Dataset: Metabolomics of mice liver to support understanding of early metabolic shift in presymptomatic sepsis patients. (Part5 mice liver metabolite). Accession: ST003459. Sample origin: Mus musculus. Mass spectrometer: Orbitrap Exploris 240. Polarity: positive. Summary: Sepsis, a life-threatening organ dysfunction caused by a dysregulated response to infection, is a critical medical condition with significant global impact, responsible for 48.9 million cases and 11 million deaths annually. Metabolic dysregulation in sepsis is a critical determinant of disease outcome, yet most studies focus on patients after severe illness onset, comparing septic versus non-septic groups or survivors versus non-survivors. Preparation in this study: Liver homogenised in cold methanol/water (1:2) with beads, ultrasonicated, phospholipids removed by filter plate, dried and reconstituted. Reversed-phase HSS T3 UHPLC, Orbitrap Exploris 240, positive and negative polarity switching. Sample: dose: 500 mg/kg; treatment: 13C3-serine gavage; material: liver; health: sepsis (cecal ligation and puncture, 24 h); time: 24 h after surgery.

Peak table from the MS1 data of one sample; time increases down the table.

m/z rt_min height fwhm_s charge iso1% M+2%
687.712 6.07 2.7e5 3 3 103 -
621.027 6.07 2.6e5 3 3 72 -
616.691 6.07 2.4e5 3 3 64 -
260.160 6.07 2.0e5 3 - - -
516.286 6.07 1.6e5 3 - - -
466.273 6.07 1.4e5 3 - - -
743.372 6.07 1.4e5 2 - - -
535.802 6.07 1.2e5 3 - - -
302.219 6.08 1.2e6 3 - - -
374.182 6.08 7.9e5 3 1 20 -
302.111 6.08 5.4e5 3 - - -
435.271 6.08 4.1e5 3 - - -
478.625 6.08 3.9e5 3 3 110 -
572.313 6.08 3.6e5 3 3 86 -
263.103 6.08 3.5e5 2 - - -
407.265 6.08 3.3e5 3 1 19 -
486.613 6.08 3.0e5 3 3 70 -
643.372 6.08 2.9e5 2 2 80 -
605.693 6.08 2.8e5 3 3 89 -
429.252 6.08 2.6e5 3 - - -
717.435 6.08 2.5e5 3 2 86 -
525.651 6.08 2.0e5 3 - - -
336.159 6.08 2.0e5 4 - - -
515.282 6.08 2.0e5 3 - - -
537.265 6.08 1.9e5 3 - - -
471.256 6.08 1.8e5 3 - - -
361.208 6.08 1.7e5 3 - - -
300.199 6.10 1.3e6 3 2 35 -
423.001 6.10 7.1e5 3 2 50 -
328.160 6.10 6.2e5 3 - - -
449.258 6.10 5.3e5 3 3 80 -
511.250 6.10 4.6e5 3 - - -
673.384 6.10 3.6e5 3 2 55 -
354.889 6.10 3.4e5 3 - - -
320.164 6.10 2.5e5 3 - - -
386.719 6.10 2.0e5 3 - - -
580.661 6.10 1.5e5 3 3 87 -
354.729 6.10 1.5e5 3 - - -
437.236 6.10 1.3e5 3 - - -
599.390 6.11 9.4e5 4 1 36 -
406.901 6.11 9.3e5 3 3 61 -
614.343 6.11 3.9e5 3 3 113 -
710.398 6.11 3.2e5 3 - - -
135.102 6.11 2.5e5 7 - - -
595.993 6.11 2.2e5 3 - - -
332.218 6.11 2.0e5 5 - - -
117.091 6.11 1.8e5 7 - - -
157.083 6.11 1.4e5 5 - - -
646.338 6.11 1.3e5 6 - - -
318.203 6.11 1.2e5 3 - - -
676.357 6.12 7.4e5 3 2 68 -
359.265 6.12 7.0e5 3 - - -
383.222 6.12 6.8e5 3 3 69 -
573.835 6.12 5.8e5 3 - - -
497.277 6.12 4.7e5 3 2 56 -
326.168 6.12 4.6e5 3 - - -
587.345 6.12 3.5e5 3 3 90 -
530.657 6.12 2.4e5 3 - - -
544.279 6.12 2.3e5 7 2 61 -
316.127 6.12 1.9e5 3 - - -
508.270 6.12 1.2e5 3 - - -
601.331 6.13 9.6e5 3 2 53 -
225.121 6.13 7.5e5 5 1 10 -
223.108 6.13 7.4e5 3 - - -
502.290 6.13 6.4e5 3 - - -
393.221 6.13 4.7e5 3 - - -
458.309 6.13 4.3e5 3 - - -
164.074 6.13 4.1e5 3 - - -
222.149 6.13 3.3e5 3 - - -
113.096 6.13 2.9e5 5 - - -
322.176 6.13 2.9e5 3 - - -
158.118 6.13 2.4e5 5 - - -
348.177 6.13 1.8e5 2 - - -
177.112 6.13 1.6e5 3 - - -
115.075 6.13 1.6e5 5 - - -
468.766 6.13 1.5e5 3 - - -
95.085 6.13 1.4e5 7 - - -
306.147 6.13 1.3e5 9 - - -
391.235 6.13 1.3e5 5 - - -
401.251 6.14 8.3e5 3 - - -
203.139 6.14 7.6e5 3 - - -
414.236 6.14 5.6e5 3 3 56 -
276.134 6.14 5.0e5 3 - - -
484.733 6.14 4.7e5 3 2 70 -
395.732 6.14 3.9e5 3 2 44 -
670.020 6.14 3.0e5 3 3 119 -
466.266 6.14 2.3e5 3 - - -
715.881 6.14 2.2e5 3 - - -
175.090 6.14 1.5e5 3 - - -
552.912 6.15 8.6e5 3 - - -
314.181 6.15 5.9e5 3 - - -
199.058 6.15 5.7e5 5 - - -
352.187 6.15 5.6e5 3 - - -
297.154 6.15 5.1e5 3 - - -
227.079 6.15 5.0e5 3 - - -
640.839 6.15 4.7e5 3 2 63 -
302.207 6.15 4.5e5 6 - - -
508.544 6.15 4.4e5 3 - - -
262.119 6.15 3.0e5 3 - - -
598.350 6.15 3.0e5 3 3 56 -
516.759 6.15 2.5e5 3 2 60 -
132.102 6.15 2.2e5 4 - - -
757.729 6.15 1.6e5 3 - - -
649.347 6.15 1.3e5 5 - - -
433.302 6.15 1.2e5 3 - - -
545.818 6.16 1.4e6 3 2 59 -
552.711 6.16 1.1e6 3 - - -
253.152 6.16 1.0e6 3 - - -
677.389 6.16 8.6e5 3 3 110 -
283.129 6.16 6.6e5 3 - - -
392.904 6.16 6.5e5 3 3 71 -
552.510 6.16 6.1e5 3 - - -
570.315 6.16 5.7e5 3 - - -
387.296 6.16 5.5e5 3 - - -
644.336 6.16 4.7e5 3 - - -
336.232 6.16 4.4e5 3 - - -
553.112 6.16 4.4e5 3 - - -
400.880 6.16 4.1e5 3 - - -
628.359 6.16 3.9e5 3 - - -
920.179 6.16 3.7e5 3 3 163 -
588.852 6.16 3.7e5 2 - - -
130.086 6.16 3.3e5 4 - - -
508.295 6.16 3.0e5 3 2 98 -
400.201 6.16 3.0e5 3 - - -
374.169 6.16 2.6e5 3 - - -
72.081 6.16 2.3e5 4 - - -
305.111 6.16 2.3e5 3 - - -
704.117 6.16 2.3e5 3 - - -
696.133 6.16 2.2e5 3 - - -
107.070 6.16 1.9e5 34 - - -
282.170 6.16 1.8e5 3 - - -
600.816 6.16 1.7e5 3 - - -
251.137 6.16 1.7e5 4 - - -
331.198 6.16 1.6e5 3 - - -
185.165 6.16 1.6e5 4 - - -
646.670 6.16 1.5e5 5 - - -
570.814 6.16 1.5e5 4 - - -
329.235 6.16 1.3e5 3 - - -
564.294 6.16 1.3e5 3 - - -
445.636 6.16 1.2e5 7 3 88 -
179.128 6.16 1.2e5 5 - - -
396.260 6.16 1.2e5 3 - - -
247.165 6.17 1.3e6 3 - - -
465.798 6.17 1.0e6 3 2 62 -
708.076 6.17 9.9e5 3 3 105 -
368.229 6.17 8.9e5 3 1 18 -
415.748 6.17 6.6e5 2 2 52 -
302.219 6.17 5.2e5 5 - - -
531.310 6.17 5.1e5 2 2 76 -
531.560 6.17 4.9e5 3 - - -
312.153 6.17 4.6e5 4 - - -
645.365 6.17 4.0e5 3 - - -
487.324 6.17 3.8e5 3 - - -
290.171 6.17 3.4e5 7 - - -
642.359 6.17 2.7e5 2 3 61 -
554.797 6.17 2.3e5 3 - - -
201.123 6.17 1.9e5 3 - - -
594.350 6.17 1.4e5 4 - - -
87.044 6.17 1.2e5 7 - - -
117.055 6.18 1.1e6 4 - - -
192.069 6.18 1.1e6 3 - - -
144.066 6.18 7.0e5 3 - - -
214.051 6.18 4.8e5 3 - - -
174.058 6.18 4.2e5 3 - - -
209.138 6.18 3.7e5 3 - - -
434.256 6.18 3.5e5 3 2 52 -
329.224 6.18 3.3e5 3 - - -
345.213 6.18 3.1e5 2 - - -
150.058 6.18 2.7e5 3 - - -
712.396 6.18 2.2e5 3 - - -
445.247 6.18 2.2e5 3 - - -
444.515 6.18 1.6e5 3 - - -
676.621 6.18 1.3e5 3 - - -
166.086 6.20 1.0e6 3 - - -
259.105 6.20 6.2e5 3 - - -
274.176 6.20 6.0e5 3 - - -
410.719 6.20 5.2e5 3 2 52 -
296.158 6.20 4.2e5 3 - - -
453.930 6.20 4.0e5 3 3 57 -
551.294 6.20 3.5e5 5 - - -
635.692 6.20 3.3e5 3 3 86 -
523.324 6.20 3.3e5 3 - - -
527.805 6.20 3.1e5 3 - - -
605.838 6.20 2.7e5 3 2 55 -
680.391 6.20 2.0e5 3 2 75 -
579.799 6.20 1.5e5 3 2 66 -
901.826 6.20 1.5e5 3 - - -
763.447 6.20 1.4e5 3 - - -
594.846 6.21 1.1e6 3 2 65 -
294.145 6.21 3.4e5 3 - - -
473.761 6.21 3.2e5 3 2 41 -
598.376 6.21 2.6e5 3 3 82 -
569.313 6.21 2.5e5 3 2 54 -
797.451 6.21 2.2e5 2 - - -
282.142 6.21 1.9e5 6 - - -
638.162 6.21 1.8e5 3 - - -
260.160 6.21 1.5e5 4 - - -
584.603 6.21 1.5e5 3 - - -
171.114 6.21 1.4e5 5 - - -
373.244 6.21 1.4e5 5 - - -
